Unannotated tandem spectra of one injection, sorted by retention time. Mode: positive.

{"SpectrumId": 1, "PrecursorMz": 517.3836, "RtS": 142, "mz": [517.384,461.184,458.286,405.124,321.245,303.229,239.167,237.145,223.052,219.131], "height": [100,23,3,9,4,4,3,12,3,4]}

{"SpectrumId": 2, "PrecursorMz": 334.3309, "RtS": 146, "mz": [334.331,317.264,299.217,299.146,293.010,289.277,251.006,232.984,225.056,95.088], "height": [100,11,10,4,6,5,4,5,8,4]}

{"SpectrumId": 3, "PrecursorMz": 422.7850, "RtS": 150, "mz": [405.360,341.230,339.227,339.210,323.225,321.209,184.072,136.936,112.994,86.101], "height": [11,13,23,18,68,100,48,15,12,15]}

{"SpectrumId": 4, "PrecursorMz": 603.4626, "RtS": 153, "mz": [603.462,546.334,339.222,321.210,262.050,195.032,184.074], "height": [85,3,33,100,2,4,4]}

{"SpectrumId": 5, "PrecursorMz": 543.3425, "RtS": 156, "mz": [543.344,526.464,513.803,508.444,506.360,506.310,506.286,459.212,341.304,104.109], "height": [100,3,2,3,8,3,4,6,2,4]}

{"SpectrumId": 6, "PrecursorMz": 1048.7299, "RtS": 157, "mz": [1048.735,986.507,546.355,525.372,524.396,524.367,506.367,483.323,482.323,184.074], "height": [100,1,16,10,1,12,2,5,9,2]}

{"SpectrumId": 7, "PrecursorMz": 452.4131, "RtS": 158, "mz": [435.368,239.150,195.123,177.112,151.097,133.086,89.061], "height": [42,100,3,6,3,22,14]}

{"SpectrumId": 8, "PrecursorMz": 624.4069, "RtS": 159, "mz": [607.484,607.434,589.468,580.334,571.462,562.315,546.341,525.372,506.299,59.063], "height": [12,15,17,12,19,100,14,22,21,21]}

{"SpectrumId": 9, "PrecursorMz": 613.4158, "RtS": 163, "mz": [613.408,596.499,578.478,560.477,553.253,542.465,315.257,280.235,279.230,219.177], "height": [56,55,100,47,32,28,22,41,50,31]}

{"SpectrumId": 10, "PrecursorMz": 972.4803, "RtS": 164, "mz": [972.481,654.328,637.304,581.241], "height": [18,24,100,15]}

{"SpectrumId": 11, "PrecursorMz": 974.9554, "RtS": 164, "mz": [974.962,659.282,655.333,654.326,640.307,639.308,638.306,637.301,582.242,581.239], "height": [67,55,10,17,12,19,27,100,5,21]}

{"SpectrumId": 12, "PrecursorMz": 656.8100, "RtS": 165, "mz": [656.812,654.330,639.312,638.308,637.305,583.247,582.242,581.241,527.188,526.183], "height": [4,3,100,2,20,44,10,8,8,4]}

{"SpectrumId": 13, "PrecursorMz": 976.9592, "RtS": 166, "mz": [976.956,661.290,660.311,660.281,659.279,655.337,639.308,638.297,637.315,637.287], "height": [32,29,51,75,42,40,100,92,71,43]}

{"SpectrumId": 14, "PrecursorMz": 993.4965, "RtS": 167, "mz": [993.500,696.359,695.353,675.243,655.334,654.323,638.311,638.289,637.301,581.250], "height": [26,21,68,5,22,14,33,5,100,11]}

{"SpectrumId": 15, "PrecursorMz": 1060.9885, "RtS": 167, "mz": [831.336,831.296,682.373,654.356,654.326,637.305,581.244,531.259,424.366,195.036], "height": [90,5,11,8,32,100,17,4,10,38]}

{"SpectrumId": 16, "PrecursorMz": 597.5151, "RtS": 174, "mz": [597.522,580.501,579.484,562.487,561.485,537.278,455.130,317.264,299.261,281.248], "height": [29,26,27,100,48,29,39,37,33,55]}

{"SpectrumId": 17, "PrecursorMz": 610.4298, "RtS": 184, "mz": [610.425,593.465,575.463,557.381,482.385,417.372,355.072,279.234,175.075,151.075], "height": [100,6,12,22,7,70,6,4,5,30]}

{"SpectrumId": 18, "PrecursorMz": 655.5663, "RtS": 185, "mz": [655.559,638.307,620.280,582.243,581.245,526.180,393.089], "height": [11,100,3,34,7,9,3]}

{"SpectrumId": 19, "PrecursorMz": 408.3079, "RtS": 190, "mz": [408.306,406.295,391.340,391.286,362.297,266.173,250.178,221.175,192.136,81.020], "height": [98,32,17,16,34,33,100,86,13,16]}

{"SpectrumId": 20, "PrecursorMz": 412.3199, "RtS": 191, "mz": [412.321,395.286,395.262,367.263,352.044,275.258,232.983,217.021,107.070,100.110], "height": [31,24,16,5,6,100,5,5,17,5]}

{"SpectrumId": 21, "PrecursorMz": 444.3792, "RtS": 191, "mz": [444.380,427.319,427.305,384.254,347.315,342.235,341.241,324.225,323.226,59.062], "height": [100,3,6,5,3,5,3,12,6,68]}

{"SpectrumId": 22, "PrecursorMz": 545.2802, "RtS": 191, "mz": [545.287,435.171,427.009,379.128,379.108,229.023,229.002,195.032,183.043,165.035], "height": [45,100,3,2,9,2,35,3,16,4]}

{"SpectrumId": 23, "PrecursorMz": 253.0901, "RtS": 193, "mz": [253.090,195.036,152.988,134.979,116.968,114.951,59.062], "height": [11,100,2,7,64,3,45]}

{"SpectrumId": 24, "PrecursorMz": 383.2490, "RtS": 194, "mz": [383.255,359.242,341.237,323.226], "height": [36,3,38,100]}

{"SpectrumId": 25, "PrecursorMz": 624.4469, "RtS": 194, "mz": [624.446,607.431,607.246,571.469,561.246,503.424,431.385,385.312,339.286,165.091], "height": [64,13,7,4,3,3,100,2,2,28]}

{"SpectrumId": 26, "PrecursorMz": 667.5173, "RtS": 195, "mz": [667.517,625.519,625.493,607.498,383.251,359.246,341.237,327.222,323.227,309.212], "height": [100,3,4,59,7,1,21,5,47,11]}

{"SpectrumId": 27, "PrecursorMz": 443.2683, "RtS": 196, "mz": [443.265,401.259,383.243,359.248,341.235,327.218,324.230,323.227,309.209], "height": [42,3,27,3,44,11,3,100,38]}

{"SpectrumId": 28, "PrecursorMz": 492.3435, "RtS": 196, "mz": [492.345,475.300,433.269,419.241,419.220,363.170,307.113,251.052,125.000,86.099], "height": [100,16,4,6,3,16,7,6,2,3]}

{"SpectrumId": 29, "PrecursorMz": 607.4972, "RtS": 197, "mz": [607.503,572.471,487.218,341.236,323.226,219.174,217.015], "height": [89,4,6,46,100,14,3]}

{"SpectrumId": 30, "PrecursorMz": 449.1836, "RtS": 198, "mz": [449.185,417.154,367.296,367.273,361.093,243.019,213.007,147.018,117.012,83.051], "height": [100,14,16,19,7,55,8,17,15,7]}

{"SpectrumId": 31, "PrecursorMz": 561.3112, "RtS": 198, "mz": [561.316,543.481,519.280,501.293,367.281,217.019,195.037], "height": [30,5,4,4,17,100,4]}

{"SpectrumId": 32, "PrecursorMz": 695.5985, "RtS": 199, "mz": [695.593,635.448,635.416,429.042,411.031,351.307,217.023,59.062], "height": [38,7,5,2,6,100,10,9]}

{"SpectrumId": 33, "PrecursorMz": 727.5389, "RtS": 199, "mz": [727.542,685.534,667.520,607.499,443.269,383.250,341.237,327.221,323.226,309.210], "height": [10,3,100,18,25,10,6,5,14,11]}

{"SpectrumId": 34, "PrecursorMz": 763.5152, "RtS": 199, "mz": [763.511,727.536,667.530,653.513,635.507,635.475,401.260,383.251,309.204,195.040], "height": [100,18,26,18,11,7,17,14,10,9]}

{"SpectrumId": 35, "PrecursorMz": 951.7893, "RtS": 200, "mz": [951.786,891.770,685.529,667.515,607.495,383.241,323.228,309.216], "height": [26,9,5,100,17,3,6,5]}

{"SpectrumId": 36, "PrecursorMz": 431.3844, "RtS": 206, "mz": [431.384,312.293,244.248,244.189,237.082,228.195,195.035,175.146,161.036,116.968], "height": [100,8,6,10,68,16,46,6,6,12]}

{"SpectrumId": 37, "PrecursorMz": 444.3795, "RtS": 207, "mz": [444.379,427.304,427.247,409.368,384.254,342.236,341.236,324.229,323.230,59.063], "height": [100,5,2,2,4,5,2,12,3,53]}

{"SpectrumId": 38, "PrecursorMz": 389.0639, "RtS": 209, "mz": [389.063,371.054,329.004,195.036,134.978,116.968], "height": [9,23,3,100,4,27]}

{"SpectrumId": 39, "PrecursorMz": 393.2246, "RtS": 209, "mz": [393.226,376.259,340.318,330.256,195.036,167.033,151.030,150.025,149.022,59.062], "height": [47,67,19,25,19,22,22,49,77,100]}

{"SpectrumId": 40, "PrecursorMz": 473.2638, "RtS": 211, "mz": [473.263,413.253,412.946,390.975,279.091,237.074,214.952,195.038,116.967,59.062], "height": [100,11,1,6,16,6,2,23,5,18]}

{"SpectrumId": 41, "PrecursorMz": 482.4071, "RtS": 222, "mz": [465.369,447.407,429.364,373.107,283.176,283.064,177.110,133.084,101.061,89.061], "height": [88,18,15,11,100,9,16,28,14,23]}

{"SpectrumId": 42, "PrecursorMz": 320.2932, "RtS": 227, "mz": [320.295,303.200,200.028,177.047,177.006,158.996,98.975], "height": [100,5,1,2,4,3,11]}

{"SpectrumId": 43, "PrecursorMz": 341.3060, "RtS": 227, "mz": [341.308,324.208,296.303,265.068,228.086,165.069,160.983,117.015,99.010,71.086], "height": [100,5,28,7,14,7,5,11,10,5]}

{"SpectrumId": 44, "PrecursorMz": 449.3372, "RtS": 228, "mz": [449.339,432.328,388.976,372.972,330.929,254.999,195.029,59.062], "height": [100,4,2,5,3,14,9,61]}

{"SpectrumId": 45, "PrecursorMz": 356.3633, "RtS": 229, "mz": [339.350,339.246,339.227,339.191,314.971,298.312,297.274,253.141,249.191,59.063], "height": [22,5,8,5,5,13,7,21,6,100]}

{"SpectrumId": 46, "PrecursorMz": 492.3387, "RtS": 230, "mz": [492.341,475.299,423.320,419.226,363.170,307.112,251.053,195.035,116.968,100.111], "height": [100,76,6,24,42,18,14,70,10,5]}

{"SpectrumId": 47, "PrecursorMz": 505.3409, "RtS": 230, "mz": [505.342,427.014,195.035,59.061], "height": [100,9,13,24]}

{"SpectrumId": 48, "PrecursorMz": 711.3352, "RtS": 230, "mz": [711.345,59.061], "height": [100,25]}

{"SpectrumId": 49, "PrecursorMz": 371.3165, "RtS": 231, "mz": [371.321,355.066,354.338,329.010,328.992,232.983,195.038,129.054,116.968,59.063], "height": [58,16,16,34,19,21,100,34,47,54]}

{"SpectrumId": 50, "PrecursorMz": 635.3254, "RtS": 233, "mz": [635.325,579.268,575.318,523.232,523.201,467.145,279.111,219.182,159.079,59.063], "height": [100,24,8,4,20,5,3,3,3,4]}

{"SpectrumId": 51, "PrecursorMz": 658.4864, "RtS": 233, "mz": [658.490,656.375,598.421,459.284,459.249,355.072,177.091,133.082,133.065,89.061], "height": [100,2,5,1,6,1,27,1,2,1]}

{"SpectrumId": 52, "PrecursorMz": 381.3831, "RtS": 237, "mz": [381.383,336.327,319.299,258.999,216.989,214.953,195.041,172.946,116.964,59.068], "height": [100,13,10,3,5,5,3,3,3,2]}

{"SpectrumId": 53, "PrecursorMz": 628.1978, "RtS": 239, "mz": [628.197,445.122,429.086,371.101,355.069,341.018,297.079,281.052,266.998,223.062], "height": [57,26,11,100,79,14,10,13,13,16]}

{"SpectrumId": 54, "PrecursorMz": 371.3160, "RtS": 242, "mz": [354.367,329.013,312.328,310.995,268.952,268.265,232.987,195.037,116.969,59.063], "height": [30,42,24,17,17,28,20,100,53,78]}

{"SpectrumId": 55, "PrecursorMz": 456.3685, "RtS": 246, "mz": [439.342,421.331,395.355,379.318,361.310,351.325,335.332,333.316,315.304,281.244], "height": [100,7,12,8,12,48,9,34,16,4]}

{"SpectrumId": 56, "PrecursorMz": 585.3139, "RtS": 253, "mz": [585.314,299.144,195.036,152.992,134.980,116.967], "height": [23,2,100,3,4,9]}

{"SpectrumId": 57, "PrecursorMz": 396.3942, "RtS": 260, "mz": [396.393,379.346,379.213,261.151,249.074,149.023,113.133,101.060,71.087,59.063], "height": [35,7,24,12,7,59,5,10,6,100]}

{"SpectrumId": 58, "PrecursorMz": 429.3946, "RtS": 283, "mz": [411.389,393.379,384.325,383.322,349.187,180.999,127.118,109.102,67.057,59.063], "height": [83,89,9,9,11,10,17,100,9,11]}

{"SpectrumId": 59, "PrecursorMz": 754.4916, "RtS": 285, "mz": [754.494,737.258,698.175,696.514,694.351,671.164,621.305,417.160,338.345,59.062], "height": [31,11,29,2,7,10,16,100,12,14]}

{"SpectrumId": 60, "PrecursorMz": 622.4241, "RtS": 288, "mz": [566.251,565.246,510.188,509.184,454.126,453.121,336.181,335.177,279.114,223.052], "height": [75,12,100,34,25,15,15,11,13,17]}

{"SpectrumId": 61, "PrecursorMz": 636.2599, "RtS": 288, "mz": [622.346,622.315,621.312,619.286,566.265,565.245,510.194,510.175,509.181,453.110], "height": [18,24,100,59,42,39,58,23,63,17]}

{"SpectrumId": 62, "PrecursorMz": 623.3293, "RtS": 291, "mz": [567.252,566.250,511.191,510.187,455.129,454.125,336.179,280.118,224.055,223.052], "height": [78,19,100,52,21,18,12,11,10,13]}

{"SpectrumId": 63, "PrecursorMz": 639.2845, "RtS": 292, "mz": [622.310,621.309,566.249,565.246,510.187,509.184,454.126,453.122,336.180,335.177], "height": [100,13,35,9,31,20,10,8,8,7]}

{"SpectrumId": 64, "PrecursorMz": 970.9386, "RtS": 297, "mz": [970.935,776.568,683.227,660.393,659.242,638.330,621.310,565.246,509.183,350.339], "height": [14,16,17,17,8,32,100,7,10,15]}

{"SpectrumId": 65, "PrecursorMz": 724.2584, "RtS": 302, "mz": [724.258,683.231], "height": [34,100]}

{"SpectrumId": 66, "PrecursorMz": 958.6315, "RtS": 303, "mz": [958.626,621.314,565.255,565.239,509.194,453.125,338.346,337.150], "height": [27,100,8,4,5,3,9,6]}

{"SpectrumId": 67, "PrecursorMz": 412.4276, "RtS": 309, "mz": [412.424,395.388,395.352,395.299,395.265,352.047,293.001,232.980,218.021,59.063], "height": [90,15,11,8,18,13,13,13,8,100]}

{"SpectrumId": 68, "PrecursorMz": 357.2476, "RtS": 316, "mz": [357.249,348.244,340.359,264.272,236.230,162.948,59.059,55.055], "height": [100,54,83,7,10,14,10,2]}

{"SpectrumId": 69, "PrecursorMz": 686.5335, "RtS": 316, "mz": [686.528,675.545,669.443,638.479,638.451,514.453,184.075], "height": [36,100,7,3,29,11,24]}

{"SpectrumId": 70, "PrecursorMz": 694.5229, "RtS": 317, "mz": [694.519,664.989,654.426,654.397,628.381,579.535,579.503,492.482,474.463,280.263], "height": [100,9,1,6,5,4,3,20,21,5]}

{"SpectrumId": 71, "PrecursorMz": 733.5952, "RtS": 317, "mz": [733.592,675.544,184.073], "height": [29,100,29]}

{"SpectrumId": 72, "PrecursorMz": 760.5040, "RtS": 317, "mz": [760.495,700.546,699.522,690.082,431.098,281.052,195.039,184.071,147.068,59.063], "height": [100,54,12,8,10,5,7,65,8,16]}

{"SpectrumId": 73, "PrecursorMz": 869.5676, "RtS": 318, "mz": [869.567,675.544,184.073], "height": [17,100,17]}

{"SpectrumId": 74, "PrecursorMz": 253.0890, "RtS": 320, "mz": [253.090,195.036,152.989,134.979,116.968,59.063], "height": [12,100,2,5,57,37]}

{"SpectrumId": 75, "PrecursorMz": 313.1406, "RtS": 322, "mz": [239.074,205.088,205.082,149.021,119.089,118.086,91.064,91.054,59.061], "height": [6,33,16,100,17,27,14,95,3]}

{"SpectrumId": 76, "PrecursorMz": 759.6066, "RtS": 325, "mz": [701.558,184.074], "height": [100,32]}

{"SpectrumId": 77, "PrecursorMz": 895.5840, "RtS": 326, "mz": [895.586,701.558,184.073], "height": [16,100,18]}

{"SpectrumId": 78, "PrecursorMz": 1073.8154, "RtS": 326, "mz": [1073.818,879.330,724.528,723.541,664.500,664.466,540.485,540.456], "height": [74,2,7,100,4,18,6,3]}

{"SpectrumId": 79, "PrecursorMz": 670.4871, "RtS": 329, "mz": [653.443,533.366,519.369,385.295,119.085], "height": [100,3,4,2,20]}

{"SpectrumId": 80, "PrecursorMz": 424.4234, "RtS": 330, "mz": [424.424,407.340,249.082,239.145,149.028,133.084,101.060,89.062,60.054,59.062], "height": [47,12,2,14,3,2,3,9,2,100]}

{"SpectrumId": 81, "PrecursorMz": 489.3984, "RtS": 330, "mz": [489.403,328.254,237.080,195.038,59.062], "height": [100,5,5,7,22]}

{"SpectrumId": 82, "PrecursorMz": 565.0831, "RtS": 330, "mz": [565.084,467.770,371.052,353.048,329.008,310.994,268.961,195.034,116.968], "height": [5,2,100,3,11,7,4,27,6]}

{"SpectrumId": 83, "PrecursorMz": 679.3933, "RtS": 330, "mz": [621.361,621.337,185.076,184.073,59.063], "height": [17,11,13,100,38]}

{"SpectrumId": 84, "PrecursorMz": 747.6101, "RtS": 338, "mz": [747.600,689.559,184.073], "height": [32,100,26]}

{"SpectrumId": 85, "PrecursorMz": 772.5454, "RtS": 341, "mz": [772.550,755.544,741.045,712.546,711.534,653.475,529.498,529.467,528.473,184.073], "height": [100,1,1,20,1,5,1,1,1,14]}

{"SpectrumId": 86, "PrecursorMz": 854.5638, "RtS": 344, "mz": [854.577,837.547,801.552,755.537,754.552,577.519,219.175,184.074], "height": [51,12,13,7,2,100,5,9]}

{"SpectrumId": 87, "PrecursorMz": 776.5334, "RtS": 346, "mz": [731.539,717.447,593.452,571.463,445.125,371.099,355.074,341.017,185.074,184.073], "height": [46,100,90,13,8,21,14,7,8,29]}

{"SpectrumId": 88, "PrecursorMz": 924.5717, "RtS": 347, "mz": [924.564,730.536,184.073], "height": [22,100,11]}

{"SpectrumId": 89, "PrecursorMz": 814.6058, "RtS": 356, "mz": [814.605,756.555,184.074], "height": [21,100,12]}

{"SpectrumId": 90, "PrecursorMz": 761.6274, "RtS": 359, "mz": [761.629,703.575,184.074], "height": [13,100,25]}

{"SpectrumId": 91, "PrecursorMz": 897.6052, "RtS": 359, "mz": [897.605,703.576,184.074], "height": [17,100,16]}

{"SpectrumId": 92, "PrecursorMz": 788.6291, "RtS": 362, "mz": [788.623,780.552,770.611,730.538,647.501,184.073], "height": [100,1,1,12,6,17]}

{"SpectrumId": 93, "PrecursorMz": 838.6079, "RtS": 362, "mz": [838.603,780.554,184.073], "height": [18,100,11]}

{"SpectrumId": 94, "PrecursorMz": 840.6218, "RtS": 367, "mz": [840.621,782.569,184.073], "height": [19,100,10]}

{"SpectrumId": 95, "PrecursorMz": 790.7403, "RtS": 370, "mz": [783.571,782.569,780.551,732.553,731.458,649.520,607.471,404.389,369.351,184.073], "height": [6,15,7,27,7,11,8,34,100,21]}

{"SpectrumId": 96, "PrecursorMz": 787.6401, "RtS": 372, "mz": [729.592,727.571,185.076,184.074], "height": [100,10,3,36]}

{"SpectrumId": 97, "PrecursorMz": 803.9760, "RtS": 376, "mz": [784.574,783.570,782.569,745.553,185.076,184.073], "height": [13,100,91,17,5,65]}

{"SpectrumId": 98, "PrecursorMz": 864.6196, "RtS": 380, "mz": [864.619,806.569,184.074], "height": [16,100,11]}

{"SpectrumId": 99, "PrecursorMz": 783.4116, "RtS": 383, "mz": [781.051,185.076,184.073,125.000,86.098], "height": [8,29,100,4,2]}

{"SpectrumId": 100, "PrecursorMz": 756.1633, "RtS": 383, "mz": [184.073,86.097], "height": [100,3]}

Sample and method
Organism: Homo sapiens
Time: 3 months
Treatment: aromatase inhibitor therapy
Method: positive mode
Material: serum
Clinical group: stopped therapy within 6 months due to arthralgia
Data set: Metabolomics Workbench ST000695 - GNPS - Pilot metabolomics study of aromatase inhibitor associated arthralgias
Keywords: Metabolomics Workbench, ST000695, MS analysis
